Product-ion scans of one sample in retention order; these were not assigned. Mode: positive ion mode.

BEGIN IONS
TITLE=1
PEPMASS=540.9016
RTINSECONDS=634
200.9517 100
134.9983 22
183.0658 16
501.4626 14
107.9685 14
129.9875 14
275.0540 14
319.2296 13
351.1902 13
394.1634 12
78.0228 12
320.8673 11
538.5785 11
321.1526 11
165.9251 10
395.2665 10
171.9728 10
217.0415 10
273.1101 10
132.9877 9
353.2369 9
292.3112 9
END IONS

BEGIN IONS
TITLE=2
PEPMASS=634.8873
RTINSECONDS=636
226.9509 100
158.9640 27
227.9571 18
294.9343 11
631.5322 11
132.9885 9
200.9520 9
413.1913 9
228.9625 8
353.9145 8
249.1605 8
379.2342 8
632.5718 7
362.9374 7
295.9464 7
575.8018 7
633.1422 7
572.4521 7
90.9762 7
431.9185 6
632.1876 6
273.1398 6
END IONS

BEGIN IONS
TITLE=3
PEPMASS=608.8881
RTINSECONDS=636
336.9266 100
200.9520 48
404.9102 34
226.9531 32
338.9505 16
385.1362 16
474.1173 16
249.1605 15
265.9696 15
334.9721 15
421.3135 14
606.8567 14
337.9291 14
403.8233 13
335.2162 13
340.0065 13
540.9800 13
237.1056 12
294.9373 12
310.9256 12
158.9683 12
362.9229 12
END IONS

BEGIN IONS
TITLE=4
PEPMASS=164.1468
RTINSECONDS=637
135.1035 100
134.0968 66
149.1198 39
120.0807 38
148.1115 20
121.0874 16
136.1062 11
146.0941 10
119.0778 7
108.0827 6
107.0729 5
150.0902 4
85.9850 4
91.0573 4
106.0670 4
115.0569 4
146.0773 4
151.1282 4
121.0527 4
118.0662 4
92.0474 4
103.0527 3
END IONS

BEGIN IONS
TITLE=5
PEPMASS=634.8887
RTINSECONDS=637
226.9515 100
158.9638 27
362.9241 14
294.9449 13
394.2953 9
200.9621 9
277.2013 8
294.8562 8
90.9755 8
319.1526 7
206.8989 7
529.3250 7
291.2382 7
600.3849 7
191.1030 7
437.8594 7
475.4197 7
265.1321 7
336.9357 7
354.8972 7
422.2508 6
239.9649 6
END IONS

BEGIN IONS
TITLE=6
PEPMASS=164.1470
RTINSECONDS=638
135.1051 100
134.0973 73
120.0797 45
164.1448 33
149.1206 24
136.1087 22
148.1115 19
150.1251 8
121.0856 8
115.0551 6
146.0946 6
118.0648 5
109.0827 5
119.0731 5
117.0555 5
122.0959 5
135.0746 5
147.1067 5
106.0690 5
108.0876 5
133.0815 5
162.1286 5
END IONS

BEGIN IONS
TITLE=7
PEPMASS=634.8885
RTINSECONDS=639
226.9529 100
158.9652 35
294.9398 17
362.9095 11
466.8684 9
574.5102 8
151.0725 8
362.9633 8
573.7806 8
421.1857 7
359.8571 7
206.1532 7
531.4673 7
488.3967 6
90.9758 6
191.1051 6
223.1339 6
544.5074 6
573.5041 6
411.1336 6
633.3868 6
404.3342 6
END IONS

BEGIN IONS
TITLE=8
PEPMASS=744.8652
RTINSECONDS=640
200.9534 100
336.9321 61
404.9083 41
226.9507 30
294.9447 27
201.9617 26
326.9101 21
270.9999 20
158.9766 20
184.0854 20
266.9690 19
651.8796 19
311.9262 19
352.9011 18
658.4866 18
362.9256 18
582.9105 18
256.9678 17
368.8620 17
472.9175 17
582.8755 17
379.9171 16
END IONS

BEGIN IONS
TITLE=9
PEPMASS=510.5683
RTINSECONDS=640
508.5468 100
510.5620 61
254.2823 20
508.6040 15
256.2803 15
495.2703 14
242.2853 14
484.7898 14
240.2605 13
158.9650 13
216.8954 13
391.2535 13
230.9199 13
113.1264 12
239.9645 12
443.2885 12
385.1797 11
469.3201 11
307.2236 11
140.9536 11
465.2848 11
492.5654 11
END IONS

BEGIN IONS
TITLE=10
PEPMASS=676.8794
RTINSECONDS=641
336.9234 100
404.9112 59
265.9595 42
200.9482 27
472.8935 27
540.8969 23
226.9499 23
267.9600 20
402.8782 17
606.1432 17
155.1040 16
401.9296 16
496.7743 15
407.2280 15
430.9081 14
242.9224 14
362.9553 14
674.4969 14
650.8547 14
546.4766 13
268.1197 13
542.9373 13
END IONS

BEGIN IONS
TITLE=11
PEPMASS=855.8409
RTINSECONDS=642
226.9486 100
362.9265 53
227.9462 35
243.9440 33
200.9549 27
516.9988 26
379.9075 25
303.2753 22
430.9136 22
582.7855 22
514.9780 21
353.9166 19
404.9621 19
446.9046 19
516.9626 19
393.2970 18
349.2260 18
499.9084 17
311.9260 16
583.8594 16
648.8610 16
310.9269 16
END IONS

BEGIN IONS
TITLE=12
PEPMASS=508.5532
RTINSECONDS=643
132.9901 100
256.2774 87
263.1601 84
243.9388 82
357.1547 75
441.2473 72
171.0650 70
201.1099 70
240.2620 70
302.1878 70
296.1502 67
147.9921 63
211.0832 63
258.2828 63
492.5513 63
294.9288 61
250.1812 59
323.1943 58
441.2836 58
216.9226 57
506.3341 56
177.0829 54
END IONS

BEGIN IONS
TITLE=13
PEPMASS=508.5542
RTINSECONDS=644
443.2422 100
286.3120 67
371.1552 67
258.2795 60
263.1237 49
158.9603 48
90.9687 46
135.0008 46
150.9723 46
256.2537 46
298.9127 46
506.5026 46
282.3124 44
240.9187 43
357.2363 42
492.5409 41
122.9351 40
285.2928 40
439.2165 40
277.1417 39
325.2214 36
491.2212 36
END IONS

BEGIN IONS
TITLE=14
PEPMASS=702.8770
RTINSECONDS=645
226.9510 100
158.9648 42
362.9257 34
294.9390 27
227.9494 9
107.9663 9
627.5510 9
678.8368 8
222.1163 8
222.0807 8
265.9609 8
393.3018 8
518.1817 8
430.9065 7
700.5455 7
217.1144 7
90.9788 7
294.9981 7
192.0675 7
284.8999 7
438.2813 7
368.8873 7
END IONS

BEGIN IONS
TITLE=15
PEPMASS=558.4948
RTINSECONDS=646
200.9501 100
216.9212 85
158.9606 83
226.9509 76
267.1273 44
393.2861 43
163.0000 42
251.1619 41
150.1332 40
248.0868 39
425.2924 37
541.4603 37
129.9873 34
207.1039 33
287.0707 33
353.9960 31
201.9496 31
217.1203 31
218.9252 30
285.9287 30
295.9388 30
197.0837 29
END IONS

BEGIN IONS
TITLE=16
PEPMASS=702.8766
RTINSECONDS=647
226.9528 100
362.9265 15
294.9391 13
430.9135 12
158.9622 12
228.9553 7
296.9467 5
200.9589 5
294.8625 5
265.9541 5
216.9237 5
633.4802 5
560.3517 4
296.8891 4
363.9211 4
172.9585 4
344.2347 4
177.0921 4
332.2101 4
361.2723 4
434.3712 4
608.8889 4
END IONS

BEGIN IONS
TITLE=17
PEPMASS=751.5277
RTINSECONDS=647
349.2005 100
403.2802 63
226.9504 58
336.9346 46
393.2984 41
553.3879 38
245.1149 37
221.1139 35
246.1171 33
709.4034 31
404.2898 31
371.2241 29
158.9594 21
515.9097 21
362.9299 19
421.2977 19
123.9424 18
277.1544 18
112.1190 18
412.9856 18
216.9159 17
449.2500 17
END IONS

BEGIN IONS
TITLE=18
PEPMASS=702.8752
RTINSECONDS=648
226.9539 100
294.9430 25
362.9312 25
158.9649 25
343.2262 19
227.9568 17
430.9146 12
700.7159 12
352.9175 12
404.9462 12
185.0595 12
637.5215 11
348.1631 10
589.5178 10
136.1126 9
359.8793 9
431.9251 9
153.0528 9
363.1752 9
385.2735 9
644.5707 9
297.0172 9
END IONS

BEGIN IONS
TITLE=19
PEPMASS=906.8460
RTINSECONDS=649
430.9158 100
362.9313 34
498.9050 34
226.9514 33
158.9652 25
566.8881 22
363.9303 16
432.9266 13
227.9696 12
567.8885 12
395.3204 11
634.8777 11
431.9225 11
625.9218 11
253.1833 10
393.2892 10
614.8284 10
401.2303 10
353.9314 10
699.1311 10
353.0858 9
364.9341 9
END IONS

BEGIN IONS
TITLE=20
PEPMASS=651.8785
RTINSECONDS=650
226.9537 100
243.9451 34
158.9643 28
277.1361 20
311.9299 19
242.9232 18
294.9422 18
532.8906 18
265.9601 17
380.0085 17
200.9544 17
500.9852 15
312.8425 15
200.9742 14
107.9652 14
159.9642 14
380.1715 13
259.9319 13
227.1953 12
330.8857 12
134.9936 12
451.2542 12
END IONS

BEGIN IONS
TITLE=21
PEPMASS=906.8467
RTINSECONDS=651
430.9126 100
498.8993 61
226.9515 49
566.8867 48
294.9283 47
362.9275 34
158.9644 29
499.9000 21
838.8272 21
702.8623 19
431.9098 18
634.9259 18
353.0797 16
295.9427 15
243.9480 14
498.9475 13
345.2777 13
404.9075 13
803.8774 13
242.9233 13
904.4882 13
432.1663 12
END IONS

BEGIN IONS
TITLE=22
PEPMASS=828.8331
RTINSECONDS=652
226.9507 100
200.9533 34
422.8814 32
362.9290 31
472.8982 26
420.8790 25
430.9130 25
132.9906 24
158.9639 21
507.2233 20
481.8703 18
692.8471 18
557.8939 18
548.8398 17
217.1147 17
355.0532 16
826.6750 16
287.9147 16
286.9092 15
294.9389 15
455.8831 15
624.8576 15
END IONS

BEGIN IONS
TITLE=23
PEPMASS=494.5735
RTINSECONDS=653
494.5663 100
226.9484 14
123.0426 9
256.2974 8
383.2318 8
318.7918 8
359.1331 7
135.0502 7
388.1603 7
336.7914 6
137.0535 6
184.8957 6
270.3114 6
295.2032 6
200.9525 6
404.3225 5
414.2793 5
357.1559 5
323.1452 5
357.1070 5
492.1731 5
217.0793 4
END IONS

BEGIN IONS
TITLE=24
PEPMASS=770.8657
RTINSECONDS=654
226.9487 100
430.9081 60
362.9240 50
294.9382 25
573.8887 13
498.8937 12
447.8987 12
373.9571 11
184.0734 11
569.3684 11
417.3546 10
767.5806 10
564.9370 10
227.9493 9
263.1216 9
363.9278 9
505.8541 9
566.9539 9
150.1330 9
396.8692 9
431.9043 9
609.7993 9
END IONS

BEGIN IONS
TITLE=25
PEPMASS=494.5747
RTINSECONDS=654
158.9638 100
359.1362 78
173.0806 65
135.0106 61
457.4042 61
358.1638 60
460.7942 60
237.1200 55
387.3249 47
249.1469 46
277.1595 45
349.1630 44
226.9474 42
218.9212 41
296.1814 40
318.7841 40
293.1274 38
435.3814 38
298.1300 36
315.2690 35
348.8916 34
491.3160 33
END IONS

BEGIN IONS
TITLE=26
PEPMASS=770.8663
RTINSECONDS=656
226.9509 100
184.0723 62
362.9277 56
430.9071 47
158.9651 37
294.9419 34
706.5055 29
363.9394 23
498.8953 15
295.9337 13
364.9236 13
178.1375 13
432.9464 13
295.1161 12
301.1294 12
766.5695 12
336.9212 12
428.9431 12
129.9926 11
507.1405 10
531.4105 10
398.2889 10
END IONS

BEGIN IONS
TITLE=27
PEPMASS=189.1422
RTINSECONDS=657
149.1197 100
134.0951 90
174.1213 24
102.9577 22
144.0732 21
91.0513 18
175.1194 18
117.0657 17
148.1108 16
160.1069 16
146.0916 16
121.0832 15
159.0962 14
135.0988 14
150.1272 14
133.9545 13
173.1288 13
173.1040 10
102.1012 6
134.8427 5
END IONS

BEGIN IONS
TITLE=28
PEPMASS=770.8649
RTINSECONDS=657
226.9528 100
362.9236 52
498.9047 37
184.0745 31
158.9639 27
294.9383 21
295.9555 18
430.9109 18
284.9113 17
456.7986 16
587.8354 15
230.9291 15
634.8789 15
200.9506 14
295.0200 14
326.8924 12
298.0048 12
304.9190 12
640.8439 12
224.9351 12
242.9272 12
445.8779 12
END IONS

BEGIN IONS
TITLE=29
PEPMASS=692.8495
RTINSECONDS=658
226.9529 100
216.9248 54
158.9641 48
200.9546 44
352.9014 43
336.9292 35
628.3618 23
294.9423 22
243.9488 20
357.1650 20
311.9265 20
603.4995 19
277.2076 19
137.0588 19
353.0995 19
226.8674 18
264.1541 18
274.8667 18
378.9173 18
494.8810 18
690.4700 17
292.2917 17
END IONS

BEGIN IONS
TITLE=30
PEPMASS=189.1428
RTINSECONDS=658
134.0953 100
149.1191 69
106.0660 31
135.0953 26
189.1428 19
175.1212 16
173.1175 15
148.1185 15
119.9749 12
150.1265 12
160.0910 12
118.0599 12
93.0693 12
133.0731 11
185.1176 11
91.0509 10
159.0954 10
145.0943 8
122.9667 6
118.9612 5
END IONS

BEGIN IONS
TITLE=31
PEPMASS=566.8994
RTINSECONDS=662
226.9531 100
158.9640 64
294.9437 14
355.8727 12
159.9812 9
90.9755 8
228.9502 7
235.1401 7
434.9196 7
375.1462 6
193.0849 6
227.9660 6
315.1971 6
358.1288 6
232.8933 5
321.0397 5
279.1564 5
359.2408 5
295.1194 5
443.3061 5
178.0976 4
366.9046 4
END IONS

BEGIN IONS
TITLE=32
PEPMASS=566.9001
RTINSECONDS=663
226.9509 100
158.9630 77
227.9527 14
294.9371 11
200.9582 9
233.1104 8
363.9194 8
226.9080 8
90.9730 8
207.1123 8
235.1293 8
228.9582 8
259.9067 7
437.1691 7
432.1818 7
298.9348 7
385.1662 7
159.9650 6
262.1446 6
193.1002 6
319.2393 6
501.4433 6
END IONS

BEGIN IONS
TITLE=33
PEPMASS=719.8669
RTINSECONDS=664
226.9499 100
243.9413 41
310.9286 34
311.9213 32
227.9532 28
294.9409 25
393.2932 24
362.9109 22
360.2209 21
216.9281 21
200.9424 19
298.1484 19
461.9032 19
107.9624 19
389.2284 18
174.9505 18
399.2094 18
430.9086 16
158.9804 16
242.9250 16
263.1227 16
510.8203 16
END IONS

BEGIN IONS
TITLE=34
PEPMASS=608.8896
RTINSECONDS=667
200.9540 100
226.9523 26
265.9660 18
336.9316 13
150.1246 12
362.9241 12
216.9254 12
129.9884 11
323.1332 11
158.9666 11
417.2161 11
280.8952 11
345.2021 11
360.2907 11
202.9932 10
203.0584 10
270.9830 10
418.8885 10
514.7526 10
403.2416 10
283.2751 9
269.9666 9
END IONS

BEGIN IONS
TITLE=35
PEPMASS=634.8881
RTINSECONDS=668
226.9525 100
158.9633 20
227.9591 13
294.9404 8
362.9293 7
501.1257 6
122.0708 5
228.9515 5
298.9402 5
224.9293 5
349.1357 5
483.3587 5
618.4789 4
159.9660 4
430.8906 4
631.5571 4
573.5019 4
286.3006 4
150.1243 4
320.7152 4
224.0556 4
499.1807 4
END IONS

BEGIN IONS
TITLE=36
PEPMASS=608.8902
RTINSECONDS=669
200.9530 100
336.9319 32
134.9792 15
606.4321 13
107.9648 12
265.9525 12
268.9352 12
226.9508 12
158.9658 11
202.9638 11
129.9902 11
337.2353 11
589.2939 10
205.1649 10
354.2001 10
201.9535 9
380.9270 9
405.2215 9
385.2707 9
452.8560 9
606.5056 9
358.9578 8
END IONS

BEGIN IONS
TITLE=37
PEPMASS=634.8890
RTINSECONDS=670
226.9534 100
158.9642 24
294.9448 18
90.9773 10
362.9290 9
296.9854 8
120.9869 7
437.1884 7
227.9547 6
253.2142 6
317.0865 6
234.1582 6
430.9233 5
226.9915 5
301.2189 5
534.8885 5
287.0856 5
632.3293 5
243.9457 5
390.3256 4
401.1971 4
474.8815 4
END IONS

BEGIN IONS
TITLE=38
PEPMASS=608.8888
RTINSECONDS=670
200.9538 100
135.0034 27
226.9499 22
336.9199 19
200.9902 17
267.1937 15
158.9833 13
270.9970 13
385.2583 13
132.9888 12
218.9188 12
605.4324 12
349.2062 12
227.9448 11
405.8345 11
174.9509 11
254.0985 11
451.8823 10
268.9663 10
378.8981 10
419.2094 10
461.2545 10
END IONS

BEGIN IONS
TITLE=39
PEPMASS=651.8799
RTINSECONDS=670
243.9419 100
226.9518 75
107.9684 29
200.9521 27
158.9703 22
109.9945 17
134.9977 17
173.0163 17
216.9279 17
384.8521 17
218.9374 16
507.3417 16
378.9154 16
515.2979 15
380.9967 14
279.8382 14
315.0520 14
294.9414 14
331.2499 14
441.1713 14
442.9120 14
451.2564 14
END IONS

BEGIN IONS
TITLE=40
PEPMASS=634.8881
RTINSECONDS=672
226.9525 100
294.9400 19
158.9664 13
430.9153 13
227.9593 9
150.1316 7
352.9258 7
362.0487 6
615.8289 6
362.9274 6
329.2429 5
343.8790 5
295.1125 5
228.9496 5
308.2260 5
437.8838 5
431.9198 5
465.2812 5
575.8635 5
573.4685 5
592.8744 5
224.9472 4
END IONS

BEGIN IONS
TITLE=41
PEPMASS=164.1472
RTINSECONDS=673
135.1041 100
134.0966 57
149.1179 20
120.0803 12
148.1127 12
136.1090 8
121.0864 6
105.0606 5
146.0980 5
147.0952 4
94.0624 3
130.0629 3
116.0624 3
108.0848 3
162.1255 3
END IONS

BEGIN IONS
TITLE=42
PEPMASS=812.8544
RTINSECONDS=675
472.8998 100
226.9498 92
404.9067 65
150.1273 58
294.9380 46
158.9628 35
540.8841 34
336.9286 31
151.1301 30
676.8652 26
498.9009 22
243.9403 19
362.9149 19
362.9417 19
610.6569 19
677.8480 19
497.4775 18
542.9246 18
585.8764 18
610.9521 18
406.9406 17
728.8301 17
END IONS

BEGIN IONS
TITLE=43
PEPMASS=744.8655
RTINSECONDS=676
336.9254 100
472.8990 95
404.9097 41
226.9530 39
200.9541 34
540.8866 29
268.9354 26
362.9214 21
608.8789 20
307.9621 20
469.9070 18
294.9314 17
158.9631 16
242.9103 16
430.9199 16
639.1348 16
719.8565 16
742.6093 16
337.8584 15
268.9778 15
711.8428 14
431.9006 14
END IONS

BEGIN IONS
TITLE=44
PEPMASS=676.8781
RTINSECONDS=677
336.9290 100
226.9510 88
200.9543 77
265.9626 37
169.0885 24
243.9425 23
195.0587 22
362.9248 22
447.9244 21
135.0092 20
202.9898 20
463.2525 20
271.9051 19
162.9448 19
674.5044 19
393.0668 18
666.8839 17
270.9782 16
310.9149 16
571.5062 16
129.9810 16
305.1379 16
END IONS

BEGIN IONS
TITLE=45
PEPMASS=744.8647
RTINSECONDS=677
336.9284 100
404.9112 59
200.9505 57
265.9635 28
741.8596 16
339.1564 16
226.9480 16
472.8928 15
379.9213 14
503.3151 14
228.9614 13
351.2060 13
430.9149 13
541.3932 13
516.9117 12
268.9499 12
352.8976 12
475.4105 11
493.8809 11
130.9881 11
438.9042 11
129.9901 11
END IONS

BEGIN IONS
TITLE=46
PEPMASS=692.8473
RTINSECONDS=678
226.9520 100
216.9206 43
218.9193 36
200.9537 28
294.9373 27
352.8959 22
268.9579 19
284.9086 17
689.5268 17
150.1266 17
226.9806 17
393.3075 16
326.2881 16
369.3057 16
422.8868 16
354.8218 15
540.8746 14
614.8459 14
473.3862 13
137.1263 13
353.9040 13
270.9772 12
END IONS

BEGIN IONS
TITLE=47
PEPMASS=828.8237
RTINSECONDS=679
226.9537 100
430.9204 60
216.9237 40
362.9268 29
404.9154 26
336.9210 23
540.9077 21
200.9571 21
420.8851 21
488.8900 20
158.9632 19
472.9442 19
241.0614 18
431.9089 18
243.9467 17
771.5445 17
599.5338 17
471.1307 16
422.8726 16
295.9278 15
307.2182 15
283.0009 15
END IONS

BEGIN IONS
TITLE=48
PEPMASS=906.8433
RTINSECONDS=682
226.9509 100
430.9132 89
362.9273 73
566.8854 41
294.9290 39
498.8974 24
704.8522 18
634.8644 17
499.9001 16
844.7739 16
693.8527 16
243.9380 15
249.1538 15
431.9201 15
860.6682 15
158.9651 14
766.8024 14
433.9068 14
702.8463 14
296.0246 13
363.9398 13
651.8826 13
END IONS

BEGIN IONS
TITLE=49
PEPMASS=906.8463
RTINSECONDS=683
362.9274 100
430.9135 88
498.9029 46
226.9520 41
294.9387 38
566.8857 35
770.8741 31
336.9197 24
634.8730 24
158.9707 19
378.8116 18
455.2206 18
404.8995 18
500.0151 18
368.1735 18
431.9113 18
217.9572 17
277.1770 17
501.8592 17
565.3552 17
651.8782 16
728.8245 16
END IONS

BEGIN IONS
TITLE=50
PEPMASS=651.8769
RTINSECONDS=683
226.9504 100
243.9386 47
264.9334 22
129.0520 22
378.9162 20
207.0985 20
490.7796 20
380.9178 19
244.9360 18
299.1834 18
184.0661 17
336.9299 17
648.4782 17
649.3994 17
174.9372 17
319.3646 17
447.9086 16
543.3707 16
158.9671 16
310.9281 16
494.3307 16
238.9077 15
END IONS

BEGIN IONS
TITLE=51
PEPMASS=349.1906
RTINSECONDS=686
330.2845 100
333.1479 86
338.3443 85
335.1743 83
164.9336 75
258.1829 75
129.9891 73
341.1358 73
165.0538 71
228.0391 70
265.0326 66
232.0598 64
193.0776 61
230.0571 59
331.0734 59
229.1193 51
108.0817 47
216.1091 44
346.3086 41
END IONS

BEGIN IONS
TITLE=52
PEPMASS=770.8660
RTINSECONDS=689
226.9524 100
362.9309 70
430.9143 28
184.0760 24
294.9396 23
158.9689 18
498.9020 15
364.9242 10
411.9765 10
219.9285 10
197.9830 9
431.9207 9
502.2276 9
767.5752 9
256.9559 9
416.8422 8
457.2210 8
401.2180 8
430.8583 8
140.9588 8
288.8931 8
472.9070 8
END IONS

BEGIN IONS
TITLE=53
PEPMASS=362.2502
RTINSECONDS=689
158.9639 100
230.0578 54
90.9746 50
179.1421 32
214.0566 29
360.1169 28
173.1319 27
190.0607 24
228.9591 24
232.0629 24
226.9489 22
109.0617 22
226.9729 21
123.0805 19
240.0655 18
290.2613 17
145.1026 13
73.0951 9
145.1194 8
END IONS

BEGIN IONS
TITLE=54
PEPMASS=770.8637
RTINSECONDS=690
226.9543 100
362.9251 44
430.9149 42
184.0753 28
158.9667 27
294.9442 21
227.9575 15
294.9081 11
363.9314 10
307.1830 9
185.1164 9
228.9502 8
348.8987 8
218.9227 8
710.8193 7
184.1158 7
311.9310 7
566.8959 6
668.9589 6
768.6056 6
363.2852 6
482.2536 6
END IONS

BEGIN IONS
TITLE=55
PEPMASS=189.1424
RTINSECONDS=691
134.0971 100
149.1202 75
148.1147 36
174.1220 21
173.1159 20
159.0959 17
150.1249 13
118.0651 12
130.0676 11
175.1593 11
161.1031 10
120.0695 10
105.0647 10
118.9664 9
135.1029 8
189.1442 8
163.1307 5
149.1920 3
END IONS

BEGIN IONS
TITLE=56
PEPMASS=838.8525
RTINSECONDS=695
226.9503 100
430.9119 60
362.9251 46
294.9366 32
158.9661 17
364.9153 14
566.8830 14
431.9268 13
227.9556 12
499.9266 11
498.8969 11
243.9379 11
200.9501 11
354.9021 10
366.9742 10
483.8498 10
434.8749 10
226.8779 10
344.8589 10
439.8902 10
567.8830 10
622.4154 10
END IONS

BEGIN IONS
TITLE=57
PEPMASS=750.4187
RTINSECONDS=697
709.3834 100
711.3818 59
710.3911 46
712.3819 44
158.9643 20
226.9536 17
464.8842 15
652.8953 13
242.9471 12
216.9390 12
404.9310 12
713.4097 12
708.0221 12
174.9416 11
243.9345 11
259.9160 11
286.9151 11
411.8686 11
573.8382 11
487.3684 11
200.9449 11
348.1600 11
END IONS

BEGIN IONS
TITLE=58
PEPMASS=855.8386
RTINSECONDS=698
226.9544 100
379.9114 28
362.9270 26
243.9515 26
472.8975 23
515.8827 21
430.9187 21
380.9132 19
514.8799 18
613.4930 17
718.8715 17
447.9097 16
354.9063 16
378.9465 16
446.9188 15
498.8961 15
288.8804 15
443.9200 14
676.8810 14
308.8917 14
321.0946 14
431.9177 14
END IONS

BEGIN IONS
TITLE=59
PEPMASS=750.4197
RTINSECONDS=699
709.3807 100
711.3802 76
710.3878 54
712.3907 38
294.9347 19
200.9563 16
226.9556 12
363.9263 11
250.1523 10
532.9952 10
255.1090 10
261.1424 10
286.9211 10
508.3520 10
445.2574 9
344.9174 9
394.2932 9
714.0008 9
336.9290 9
476.8797 9
685.5628 9
393.2902 8
END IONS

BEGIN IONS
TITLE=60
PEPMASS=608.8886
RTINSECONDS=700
200.9537 100
226.9509 32
336.9237 18
158.9648 16
135.0074 15
270.9753 14
265.9612 12
201.9532 11
284.2933 8
598.4057 8
216.9276 8
260.9583 7
296.2002 7
455.2259 7
282.9694 7
472.8925 7
268.9638 6
606.9116 6
294.9415 6
607.3725 6
107.9706 6
275.8936 6
END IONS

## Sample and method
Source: Acropora yongei
Mass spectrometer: maXis
Preparation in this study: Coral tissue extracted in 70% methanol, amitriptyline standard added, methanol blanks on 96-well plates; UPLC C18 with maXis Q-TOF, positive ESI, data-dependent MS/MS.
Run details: extract: 70% methanol; material: coral tissue extract; method: C18 UPLC, positive ESI, maXis Q-TOF
Dataset: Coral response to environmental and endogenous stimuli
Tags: coral, bleaching, growth, ontogeny
